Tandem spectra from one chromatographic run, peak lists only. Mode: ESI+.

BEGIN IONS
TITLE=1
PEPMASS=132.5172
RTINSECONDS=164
62.9283 100
64.9266 35
65.0385 15
67.0537 19
77.0385 38
79.0542 23
81.0688 18
84.0799 13
91.0532 17
102.0902 16
END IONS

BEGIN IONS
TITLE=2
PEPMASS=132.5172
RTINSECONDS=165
62.9285 100
64.9268 40
65.0379 23
67.0536 15
77.0379 35
79.0538 19
81.0694 24
91.0540 19
102.0898 19
123.1161 16
END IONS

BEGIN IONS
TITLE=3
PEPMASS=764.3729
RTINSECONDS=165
62.9285 100
64.9269 42
65.0376 15
67.0533 15
77.0380 38
79.0539 17
81.0688 16
91.0535 18
102.0903 13
123.1154 15
END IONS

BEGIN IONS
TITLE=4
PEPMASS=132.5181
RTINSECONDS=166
62.9285 100
64.9267 36
67.0538 28
77.0381 37
79.0539 18
81.0688 17
84.0804 16
91.0532 24
102.0909 15
123.1155 14
END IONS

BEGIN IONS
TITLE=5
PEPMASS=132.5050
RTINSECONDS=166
62.9227 100
64.9205 46
65.0316 13
67.0466 19
77.0304 34
79.0459 15
81.0612 23
84.0723 16
91.0451 21
102.0814 15
END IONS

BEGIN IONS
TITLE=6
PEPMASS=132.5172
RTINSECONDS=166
62.9285 100
64.9265 42
67.0533 18
71.0484 15
73.0275 16
77.0385 35
79.0530 17
81.0693 29
91.0535 23
102.0908 19
END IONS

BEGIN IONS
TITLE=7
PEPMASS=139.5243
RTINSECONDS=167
62.9282 100
64.9265 50
65.0378 19
67.0534 22
77.0382 42
79.0534 18
81.0688 22
84.0801 20
91.0535 19
102.0904 21
END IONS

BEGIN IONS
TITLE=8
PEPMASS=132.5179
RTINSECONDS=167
62.9286 100
64.9263 34
65.0375 18
67.0533 21
77.0384 41
81.0694 26
84.0799 20
89.0585 18
91.0539 31
102.0904 18
END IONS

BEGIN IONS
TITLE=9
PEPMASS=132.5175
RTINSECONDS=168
62.9285 100
64.9264 49
67.0535 18
77.0382 41
79.0538 21
81.0697 28
89.0585 20
91.0534 26
93.0687 17
102.0905 22
END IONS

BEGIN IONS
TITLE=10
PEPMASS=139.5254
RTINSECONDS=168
62.9284 100
64.9266 42
65.0385 16
67.0532 18
77.0379 41
79.0534 22
81.0688 21
89.0587 20
93.0689 20
102.0910 19
END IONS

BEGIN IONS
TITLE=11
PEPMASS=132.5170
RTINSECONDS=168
62.9287 100
64.9266 46
65.0378 21
67.0541 24
77.0376 37
81.0691 24
89.0590 22
91.0533 22
102.0902 22
123.1161 16
END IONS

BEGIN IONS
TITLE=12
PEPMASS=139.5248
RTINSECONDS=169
62.9284 100
64.9266 45
67.0535 17
77.0380 49
79.0542 23
81.0700 23
84.0807 17
89.0596 19
91.0532 24
102.0906 32
END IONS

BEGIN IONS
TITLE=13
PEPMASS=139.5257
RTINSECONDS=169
62.9286 100
64.9266 38
65.0382 17
67.0536 23
77.0381 37
79.0540 19
81.0691 19
87.0439 15
91.0531 17
102.0907 28
END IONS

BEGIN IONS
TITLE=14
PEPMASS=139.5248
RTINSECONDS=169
62.9284 100
64.9265 47
67.0538 24
77.0379 33
79.0531 22
81.0687 30
89.0587 18
91.0532 23
102.0909 32
123.1152 19
END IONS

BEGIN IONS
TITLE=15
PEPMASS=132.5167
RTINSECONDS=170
62.9284 100
64.9265 56
67.0527 24
71.0490 23
77.0376 48
79.0532 29
81.0690 25
91.0536 26
102.0907 33
123.1154 23
END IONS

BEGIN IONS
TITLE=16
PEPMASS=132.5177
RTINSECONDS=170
62.9286 100
64.9264 39
67.0540 17
77.0380 41
79.0538 22
81.0689 18
84.0801 14
91.0529 17
102.0903 35
123.1159 16
END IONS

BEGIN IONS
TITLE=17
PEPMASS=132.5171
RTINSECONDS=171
62.9286 100
64.9263 42
65.0383 14
67.0528 20
77.0382 46
79.0537 24
81.0693 17
84.0801 23
91.0537 19
102.0907 20
END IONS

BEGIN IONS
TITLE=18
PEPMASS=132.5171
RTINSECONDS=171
62.9284 100
64.9267 38
67.0533 18
71.0490 14
77.0378 29
79.0537 20
81.0690 17
84.0801 16
91.0536 19
102.0901 15
END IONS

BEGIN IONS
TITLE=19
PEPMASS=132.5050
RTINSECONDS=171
62.9229 100
64.9210 40
65.0322 13
67.0472 24
77.0309 30
79.0458 13
81.0624 25
90.9670 13
91.0448 23
102.0807 19
END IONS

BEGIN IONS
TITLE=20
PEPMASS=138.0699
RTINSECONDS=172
62.9229 100
64.9212 44
67.0476 28
77.0308 39
79.0465 21
81.0620 29
89.0509 23
91.0461 24
95.0764 20
102.0810 25
END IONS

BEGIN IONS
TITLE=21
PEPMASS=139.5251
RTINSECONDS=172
62.9285 100
64.9266 34
65.0379 16
67.0535 27
77.0382 33
79.0533 20
81.0693 16
91.0532 20
93.0694 14
102.0907 17
END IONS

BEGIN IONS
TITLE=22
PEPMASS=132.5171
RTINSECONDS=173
62.9284 100
64.9270 37
67.0534 20
77.0382 30
79.0536 23
81.0698 15
84.0798 17
89.0595 17
91.0540 22
102.0905 16
END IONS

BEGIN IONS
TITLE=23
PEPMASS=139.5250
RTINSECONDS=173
62.9283 100
64.9261 42
65.0381 14
67.0533 27
77.0376 28
79.0538 23
81.0689 20
84.0800 17
91.0533 24
102.0907 16
END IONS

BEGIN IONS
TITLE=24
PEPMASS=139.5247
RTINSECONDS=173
62.9286 100
64.9267 49
65.0377 20
67.0530 26
71.0485 18
77.0379 43
79.0532 21
81.0696 22
84.0807 17
91.0541 24
END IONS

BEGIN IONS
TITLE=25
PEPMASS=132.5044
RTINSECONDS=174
62.9222 100
64.9202 45
65.0316 15
67.0469 29
71.0421 17
77.0308 39
79.0459 27
81.0611 17
91.0447 29
102.0807 16
END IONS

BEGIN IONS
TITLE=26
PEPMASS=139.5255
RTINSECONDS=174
62.9284 100
64.9264 51
67.0533 21
77.0381 38
79.0535 23
81.0693 22
91.0535 26
95.0846 16
105.0702 17
123.1154 19
END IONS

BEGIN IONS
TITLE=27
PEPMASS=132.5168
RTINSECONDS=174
62.9286 100
64.9265 52
67.0536 23
77.0379 44
79.0535 20
81.0690 21
84.0795 17
89.0582 20
91.0531 28
102.0909 21
END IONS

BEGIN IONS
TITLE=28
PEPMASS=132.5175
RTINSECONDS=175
62.9285 100
64.9264 41
67.0541 19
77.0376 39
79.0539 16
81.0691 26
87.0429 13
91.0537 21
93.0684 13
102.0900 14
END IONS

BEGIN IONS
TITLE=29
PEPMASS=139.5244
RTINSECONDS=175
62.9284 100
64.9267 49
65.0379 19
67.0532 23
77.0381 57
79.0540 22
81.0689 24
91.0538 26
102.0906 25
123.1158 16
END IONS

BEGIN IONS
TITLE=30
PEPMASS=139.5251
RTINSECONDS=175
62.9283 100
64.9264 55
67.0537 22
77.0380 41
79.0533 24
81.0691 29
93.0690 15
102.0911 17
105.0694 14
123.1160 15
END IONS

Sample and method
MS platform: 6540 Q-TOF LC/MS
Preparation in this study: Purified toxin standards analysed by reverse-phase LC-MS/MS on an Agilent 6540 Q-TOF.
Run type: standard
Material: azaspiracid AZA-9
Title: MetaboLights MTBLS599 - GNPS Marine toxins spectral database for dereplication purpose
Keywords: GNPS Metabolomics MetaboLights
